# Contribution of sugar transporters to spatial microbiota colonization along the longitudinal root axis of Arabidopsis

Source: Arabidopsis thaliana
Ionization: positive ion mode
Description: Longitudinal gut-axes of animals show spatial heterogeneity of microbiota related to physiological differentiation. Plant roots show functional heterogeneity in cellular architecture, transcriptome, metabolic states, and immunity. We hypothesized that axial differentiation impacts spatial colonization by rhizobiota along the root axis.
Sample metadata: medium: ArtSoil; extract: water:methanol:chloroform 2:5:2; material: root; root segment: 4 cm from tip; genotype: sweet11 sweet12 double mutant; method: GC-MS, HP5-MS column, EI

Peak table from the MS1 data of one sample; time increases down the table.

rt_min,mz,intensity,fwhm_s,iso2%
15.94,188.0,2.1e3,3,-
15.94,100.0,8.9e3,3,-
15.94,359.1,4.5e3,3,23
15.94,374.1,3.9e3,2,22
15.94,171.0,2.4e3,3,-
15.94,174.0,1.6e3,2,-
15.94,173.0,2.3e3,3,-
15.94,99.0,1.7e3,4,-
15.94,172.1,1.7e3,2,-
15.94,245.0,1.4e3,3,-
15.95,172.0,2.0e3,3,-
15.95,244.0,1.9e3,2,-
16.00,159.0,6.8e3,2,-
16.00,227.0,1.6e3,2,-
16.00,186.0,1.3e3,2,-
16.00,243.1,5.8e3,2,-
16.00,129.0,3.4e3,3,-
16.00,260.0,1.4e3,2,-
16.02,187.0,3.5e3,2,-
16.04,218.1,1.2e4,2,14
16.05,308.1,6.1e3,2,11
16.06,338.0,1.6e3,1,-
16.06,97.0,1.3e3,2,-
16.09,319.1,1.5e3,6,-
16.10,205.0,2.8e3,5,-
16.10,217.1,7.5e3,9,-
16.10,204.0,2.8e3,4,-
16.11,361.1,4.2e3,2,19
16.11,169.0,1.4e3,2,-
16.17,327.1,1.6e3,2,-
16.20,184.1,2.6e3,2,-
16.24,406.1,1.4e3,2,-
16.24,441.2,6.1e3,2,21
16.24,456.2,4.0e3,2,-
16.24,230.0,3.0e3,2,-
16.24,382.1,1.8e3,2,-
16.24,245.0,1.4e3,3,-
16.24,458.1,1.3e3,1,-
16.24,331.0,1.3e3,2,-
16.24,291.1,1.1e4,2,-
16.24,393.2,8.5e3,2,21
16.24,434.2,6.8e3,2,10
16.24,293.1,5.8e3,2,-
16.24,507.3,5.5e3,2,-
16.24,143.0,4.0e3,2,-
16.24,243.1,3.4e3,2,-
16.24,419.2,2.7e3,2,-
16.24,177.0,2.5e3,2,26
16.24,231.1,2.5e3,1,-
16.24,161.0,2.4e3,2,-
16.24,215.1,2.4e3,1,-
16.24,203.1,2.2e3,2,-
16.24,157.0,2.1e3,2,-
16.24,271.0,1.6e3,2,-
16.24,317.1,1.5e3,2,-
16.24,201.0,1.4e3,1,-
16.24,344.1,1.4e3,2,-
16.24,370.0,1.4e3,3,-
16.24,407.2,1.3e3,1,-
16.25,189.0,4.3e3,2,-
16.25,343.1,3.2e3,2,-
16.25,190.1,2.7e3,2,-
16.25,417.1,1.8e3,2,-
16.25,509.2,1.7e3,2,-
16.25,102.0,1.4e3,3,-
16.25,420.1,1.3e3,1,-
16.25,223.0,2.8e3,3,-
16.25,326.9,1.8e3,3,-
16.26,222.0,4.5e3,3,-
16.26,503.1,2.7e3,2,-
16.26,295.0,2.7e3,2,29
16.26,324.9,1.8e3,2,-
16.26,416.0,1.7e3,1,-
16.26,504.1,1.6e3,2,-
16.26,429.1,4.8e3,2,-
16.26,341.0,4.8e3,2,-
16.26,400.9,2.2e3,2,-
16.26,431.1,1.7e3,2,-
16.26,460.9,1.2e3,1,-
16.27,415.0,3.1e3,2,-
16.27,358.0,3.7e3,2,13
16.27,233.0,1.3e3,3,-
16.27,232.1,4.1e3,2,-
16.35,132.0,3.0e3,3,-
16.35,129.0,2.3e3,3,-
16.35,145.0,1.4e3,2,-
16.36,327.2,3.8e3,2,16
16.43,320.1,3.0e3,2,-
16.43,89.0,1.7e3,2,-
16.44,319.1,8.0e3,2,-
16.44,205.1,4.3e3,2,-
16.44,217.0,3.7e3,3,-
16.44,83.0,1.3e3,3,-
16.44,327.3,8.7e3,2,9
16.45,218.0,1.3e3,3,-
16.48,290.1,3.5e3,2,30
16.50,316.1,1.8e3,2,-
16.54,204.0,1.8e3,3,-
16.59,155.0,2.6e3,2,-
16.59,83.1,2.0e3,2,-
16.59,143.0,1.3e3,2,-
16.59,157.1,6.2e3,2,10
16.59,111.0,2.1e3,2,-
16.59,229.1,1.6e3,2,-
16.60,139.1,3.1e3,2,-
16.60,108.0,1.3e3,2,-
16.64,319.1,4.2e3,4,22
16.64,205.0,2.7e3,4,-
16.68,295.1,2.3e3,2,-
16.68,221.0,4.1e3,2,-
16.68,369.1,1.3e3,2,-
16.69,247.0,1.5e3,2,-
16.69,126.0,6.7e3,4,-
16.69,97.0,4.0e3,3,-
16.69,229.1,3.0e3,2,-
16.69,83.0,2.4e3,3,-
16.69,125.0,1.5e3,2,-
16.69,215.1,1.3e3,3,-
16.70,157.1,7.9e3,3,10
16.70,155.1,3.8e3,2,-
16.70,111.1,3.1e3,2,-
16.70,143.0,1.7e3,3,-
16.70,231.0,1.7e3,3,-
16.70,201.1,1.3e3,2,-
16.70,139.1,4.1e3,3,-
16.70,108.0,1.6e3,3,-
16.75,218.0,1.9e3,4,-
16.78,221.0,1.7e3,2,-
16.86,213.0,1.5e3,2,-
16.86,95.1,9.0e3,2,-
16.86,157.1,7.8e3,2,-
16.86,82.1,5.7e3,2,-
16.86,178.1,5.4e3,1,-
16.86,97.1,5.1e3,2,-
16.86,68.1,4.8e3,1,-
16.86,83.1,4.6e3,2,-
16.86,136.0,3.8e3,2,-
16.86,220.2,3.6e3,2,-
16.86,123.1,3.4e3,2,-
16.86,139.1,3.1e3,2,-
16.86,187.0,1.6e3,2,-
16.86,165.1,1.5e3,2,-
16.86,352.3,1.4e3,1,-
16.86,234.1,1.4e3,2,-
16.86,156.0,1.3e3,3,-
16.86,81.1,1.1e4,2,-
16.86,67.1,1.0e4,2,-
16.86,262.2,8.4e3,2,-
16.86,96.0,7.1e3,3,-
16.86,109.1,6.1e3,2,-
16.86,150.1,5.9e3,2,-
16.86,121.1,5.6e3,1,-
16.86,135.1,5.1e3,2,-
16.86,110.0,4.7e3,1,-
16.86,94.0,3.9e3,1,-
16.86,155.0,3.8e3,2,-
16.86,229.1,3.2e3,2,-
16.86,111.1,2.7e3,2,-
16.86,122.0,2.5e3,2,-
16.86,124.1,2.4e3,2,-
16.86,137.1,2.0e3,2,-
16.86,163.1,2.0e3,2,-
16.86,173.0,2.0e3,2,-
16.86,231.1,1.9e3,2,-
16.86,151.0,1.9e3,2,-
16.86,201.1,1.8e3,2,-
16.86,179.1,1.8e3,2,-
16.86,138.1,1.8e3,2,-
16.86,215.1,1.7e3,2,-
16.86,128.0,1.4e3,3,-
16.86,125.0,1.3e3,2,-
16.86,183.0,1.3e3,2,-
16.87,164.1,2.7e3,2,-
16.87,152.1,1.5e3,3,-
16.89,84.0,2.7e3,7,-
16.89,222.2,2.4e3,2,-
16.89,185.0,1.8e3,6,-
16.89,339.3,1.0e4,2,14
16.89,98.0,2.8e3,6,-
16.89,180.1,1.3e3,2,-
16.90,264.2,2.3e3,2,-
16.91,314.3,1.0e4,2,10
16.91,160.0,1.7e3,2,-
16.91,150.0,3.9e3,2,-
16.91,136.1,3.8e3,2,-
16.91,163.1,2.7e3,2,-
16.91,161.0,1.7e3,2,-
16.91,178.1,1.7e3,1,-
16.91,187.0,1.5e3,2,-
16.91,192.1,1.4e3,1,-
16.92,95.1,1.2e4,2,-
16.92,93.1,1.0e4,2,-
16.92,108.1,9.7e3,2,-
16.92,67.0,9.1e3,2,-
16.92,91.1,7.1e3,2,-
16.92,107.1,7.0e3,2,-
16.92,80.0,6.9e3,2,-
16.92,94.1,5.8e3,2,-
16.92,121.1,5.8e3,2,-
16.92,135.1,5.7e3,2,-
